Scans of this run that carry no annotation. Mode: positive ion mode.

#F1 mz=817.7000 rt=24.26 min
184.055[100]
185.045[26]
186.002[9]
798.838[2]
799.773[24]

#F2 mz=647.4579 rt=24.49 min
147.117[1]
189.164[1]
291.115[1]
347.178[4]
385.230[1]
403.241[1]
441.293[12]
442.296[2]
591.398[3]
592.402[1]
647.460[100]

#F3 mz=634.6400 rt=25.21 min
252.269[9]
253.272[13]
254.276[3]
264.269[77]
265.272[100]
266.274[29]
282.279[24]
283.283[30]
284.285[8]
368.389[9]
369.392[5]
370.394[3]
616.635[18]
634.646[47]

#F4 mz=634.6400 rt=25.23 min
264.273[28]
265.269[38]
266.265[18]
282.266[3]
283.281[3]
369.404[3]
370.425[2]
604.700[13]
616.658[100]
617.401[5]

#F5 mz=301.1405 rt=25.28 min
171.022[5]
189.134[5]
193.194[5]
195.144[3]
218.203[4]
219.126[6]
227.197[4]
241.143[12]
245.178[14]
255.217[6]
259.229[7]
283.197[20]
284.306[11]
301.144[100]

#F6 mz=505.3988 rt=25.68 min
253.062[3]
371.159[2]
421.011[3]
445.222[3]
447.238[6]
452.404[2]
463.131[3]
487.457[7]
488.397[6]
497.014[100]

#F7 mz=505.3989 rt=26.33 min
355.831[2]
393.392[2]
445.382[3]
447.345[3]
463.238[3]
487.360[11]
488.521[6]
497.013[100]
497.690[3]

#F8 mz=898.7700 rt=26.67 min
597.652[10]
598.665[24]
599.641[26]
600.575[43]
601.520[24]
602.514[21]
603.505[7]
862.773[8]
863.766[5]
880.886[100]
881.634[59]

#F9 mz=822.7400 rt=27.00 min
521.522[17]
522.541[44]
523.569[78]
524.539[100]
525.505[94]
547.539[16]
548.557[67]
549.531[83]
550.537[23]
551.555[25]
576.574[58]
577.553[81]
605.612[17]
805.802[27]

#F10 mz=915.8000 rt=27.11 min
469.424[28]
585.672[32]
586.605[29]
587.571[22]
599.575[69]
611.669[45]
633.576[100]
635.571[23]
647.638[38]
659.694[69]
673.667[32]
855.942[41]
897.193[29]
898.167[58]

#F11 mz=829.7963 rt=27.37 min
95.085[6]
109.101[4]
121.101[2]
123.117[2]
135.117[2]
225.221[10]
254.286[2]
272.297[8]
299.258[2]
523.473[42]
570.547[100]

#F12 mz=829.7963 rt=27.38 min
523.598[35]
524.508[13]
570.127[9]
570.751[100]
571.396[39]
812.782[4]

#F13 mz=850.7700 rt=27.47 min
549.518[28]
550.508[91]
551.507[100]
552.516[36]
553.517[34]
575.546[20]
576.534[72]
577.523[93]
578.533[29]
579.519[33]
603.556[6]
604.583[24]
605.529[30]
833.723[36]

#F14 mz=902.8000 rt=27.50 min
601.657[41]
602.602[100]
603.519[54]
604.482[41]
605.480[17]
628.558[2]
866.788[6]
867.792[4]
884.814[48]
885.736[40]

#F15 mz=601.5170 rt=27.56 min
135.062[17]
149.078[18]
245.173[30]
247.184[19]
263.210[69]
265.200[79]
319.243[100]
321.249[18]
337.247[23]
339.247[51]
509.466[23]
527.461[70]
545.450[81]
601.512[88]

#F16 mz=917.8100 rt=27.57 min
577.527[4]
599.742[4]
601.599[5]
611.609[3]
613.643[17]
635.586[10]
636.611[3]
647.656[10]
649.508[4]
661.610[5]
857.902[4]
900.112[9]
900.854[7]
917.814[100]

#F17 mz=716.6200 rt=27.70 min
369.368[50]
370.381[100]
371.458[55]
699.580[35]

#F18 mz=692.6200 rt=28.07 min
177.182[6]
244.298[7]
265.260[6]
325.230[6]
370.390[100]
371.363[26]
395.477[14]
413.385[8]
414.417[12]
421.373[5]
455.340[8]
546.075[7]
674.780[18]
675.655[74]

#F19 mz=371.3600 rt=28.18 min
161.159[37]
162.154[32]
204.204[35]
215.199[32]
216.199[47]
230.207[34]
234.245[32]
243.238[51]
244.234[100]
258.251[63]
259.272[34]
260.266[76]
274.284[56]
288.270[57]

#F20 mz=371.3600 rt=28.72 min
147.122[29]
161.152[32]
204.189[33]
216.187[46]
230.202[34]
234.221[29]
243.230[46]
244.221[100]
258.244[62]
259.239[34]
260.249[74]
274.269[46]
288.269[52]
314.294[29]

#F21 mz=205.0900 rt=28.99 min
121.901[33]
145.983[61]
159.998[82]
177.103[35]
187.011[100]

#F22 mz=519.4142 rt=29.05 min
280.340[19]
357.330[15]
392.758[12]
451.140[14]
459.386[16]
460.477[13]
461.166[70]
463.267[11]
477.250[54]
478.154[16]
483.435[12]
501.481[100]
502.576[16]
510.888[19]

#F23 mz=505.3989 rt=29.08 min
365.307[3]
393.046[6]
420.022[4]
421.186[4]
445.203[3]
447.147[11]
462.534[3]
463.219[6]
469.430[4]
487.396[8]
488.768[9]
496.806[100]
497.411[28]
505.392[10]

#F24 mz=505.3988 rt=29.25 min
227.170[3]
303.166[2]
339.190[3]
384.912[2]
392.789[2]
419.924[2]
445.431[5]
447.188[15]
463.367[2]
487.529[12]
488.882[6]
496.024[7]
496.935[100]
497.588[22]

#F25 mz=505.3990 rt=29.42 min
329.250[4]
356.079[2]
384.949[5]
421.508[3]
437.104[4]
444.443[2]
445.323[3]
447.122[11]
462.436[2]
463.219[7]
487.590[12]
488.454[2]
496.994[100]
497.987[2]

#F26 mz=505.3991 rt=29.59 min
252.859[2]
329.200[2]
420.109[4]
437.473[4]
447.267[9]
453.349[3]
463.206[8]
469.159[2]
487.344[13]
488.836[3]
496.902[100]

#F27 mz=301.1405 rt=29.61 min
171.107[7]
175.211[15]
185.040[12]
189.183[8]
219.143[20]
227.202[8]
233.192[12]
241.177[16]
243.032[8]
245.082[100]
255.222[10]
257.105[6]
283.172[44]
284.166[28]

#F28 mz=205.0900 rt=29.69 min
145.983[23]
150.897[16]
159.998[100]
162.127[17]
177.102[23]
183.044[14]
187.011[31]
188.214[15]

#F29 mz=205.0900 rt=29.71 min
146.042[3]
147.009[24]
149.113[100]
176.214[3]
187.240[8]
187.997[13]

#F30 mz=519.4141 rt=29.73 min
393.287[34]
401.129[17]
403.017[26]
434.079[34]
437.229[41]
438.424[18]
451.209[54]
452.065[43]
459.236[22]
461.360[57]
477.128[100]
478.135[22]
501.412[88]
511.281[53]

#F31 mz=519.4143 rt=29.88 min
401.252[23]
407.258[19]
434.112[26]
435.098[27]
437.285[41]
451.181[75]
459.244[27]
461.164[77]
475.754[20]
477.056[77]
478.361[31]
501.660[100]
510.846[26]
519.412[95]

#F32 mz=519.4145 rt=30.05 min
357.204[23]
384.231[24]
403.095[18]
433.026[20]
433.994[46]
435.169[25]
437.083[72]
451.137[87]
459.125[18]
461.320[69]
477.171[100]
491.442[18]
501.556[99]
502.344[24]

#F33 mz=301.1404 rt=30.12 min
148.171[3]
171.061[4]
188.993[3]
216.144[3]
218.973[4]
241.155[3]
243.059[3]
245.070[25]
247.244[3]
255.216[3]
258.190[2]
283.203[10]
284.337[3]
301.137[100]

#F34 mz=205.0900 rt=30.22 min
108.039[15]
145.982[57]
159.998[100]
172.150[14]
177.106[21]
187.012[42]

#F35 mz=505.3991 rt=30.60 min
371.028[5]
420.262[4]
422.513[5]
423.289[5]
437.104[4]
443.945[4]
447.130[26]
464.335[4]
486.473[4]
487.489[7]
488.507[4]
496.133[11]
496.879[100]
497.578[14]

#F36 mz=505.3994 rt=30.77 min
291.127[2]
319.750[4]
393.432[4]
422.703[5]
427.245[2]
437.261[7]
445.109[4]
447.220[7]
463.160[4]
487.315[10]
488.277[2]
489.034[4]
497.001[100]
497.771[2]

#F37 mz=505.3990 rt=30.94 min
406.044[3]
420.058[2]
421.105[3]
437.147[8]
445.404[3]
447.219[11]
452.987[4]
463.081[2]
487.490[9]
488.466[4]
496.968[100]

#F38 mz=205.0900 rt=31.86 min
109.944[17]
121.985[18]
130.948[16]
135.868[17]
136.159[17]
145.982[56]
153.988[15]
159.998[100]
187.011[70]

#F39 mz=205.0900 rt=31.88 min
85.068[2]
104.097[3]
144.840[6]
146.959[14]
148.974[100]
163.102[2]
163.970[3]
187.046[11]

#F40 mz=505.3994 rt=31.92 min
227.222[3]
384.324[4]
406.896[4]
420.041[5]
423.145[4]
437.011[9]
445.334[4]
447.144[11]
449.313[3]
458.959[3]
487.461[7]
488.363[6]
496.855[100]
497.492[32]

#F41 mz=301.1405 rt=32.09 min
159.146[17]
171.062[56]
180.051[11]
189.054[12]
219.082[49]
233.077[11]
240.279[29]
241.182[39]
242.985[15]
245.098[100]
255.308[13]
259.211[13]
283.201[59]
284.250[29]

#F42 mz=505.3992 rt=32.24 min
329.282[5]
371.093[6]
420.179[5]
421.086[4]
423.091[4]
423.940[4]
437.357[6]
445.089[6]
447.096[7]
463.099[5]
487.373[5]
488.426[10]
496.884[100]
497.526[8]

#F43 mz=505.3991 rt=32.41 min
355.160[5]
371.194[6]
377.911[4]
392.908[7]
423.265[6]
437.151[11]
445.087[9]
447.124[14]
463.107[5]
486.951[4]
488.593[4]
496.820[100]
497.516[30]
505.405[11]

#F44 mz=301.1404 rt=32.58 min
133.070[6]
151.811[15]
171.123[27]
190.030[9]
196.241[8]
219.011[33]
233.100[7]
240.304[30]
241.255[26]
243.194[11]
245.079[100]
249.192[8]
283.162[73]
284.117[28]

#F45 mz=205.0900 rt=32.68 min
145.983[52]
159.998[100]
167.136[14]
177.097[17]
182.822[18]
187.012[76]

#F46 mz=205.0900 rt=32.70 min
147.020[12]
149.086[100]
161.152[3]
177.081[3]
187.130[16]
188.085[9]

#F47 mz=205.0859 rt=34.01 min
92.127[18]
98.058[20]
116.955[22]
126.033[21]
145.983[89]
148.160[19]
159.998[100]
173.024[22]
179.172[19]
182.983[20]
187.011[81]
196.082[19]
199.842[21]
199.858[20]

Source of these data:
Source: Homo sapiens
MS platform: LTQ Velos ETD
Preparation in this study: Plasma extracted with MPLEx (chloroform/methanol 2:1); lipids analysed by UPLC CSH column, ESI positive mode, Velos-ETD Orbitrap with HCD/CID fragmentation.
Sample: method: LC-MS/MS lipidomics, positive mode; material: blood plasma; clinical group: undiagnosed disease network participant (proband or relative)
Project: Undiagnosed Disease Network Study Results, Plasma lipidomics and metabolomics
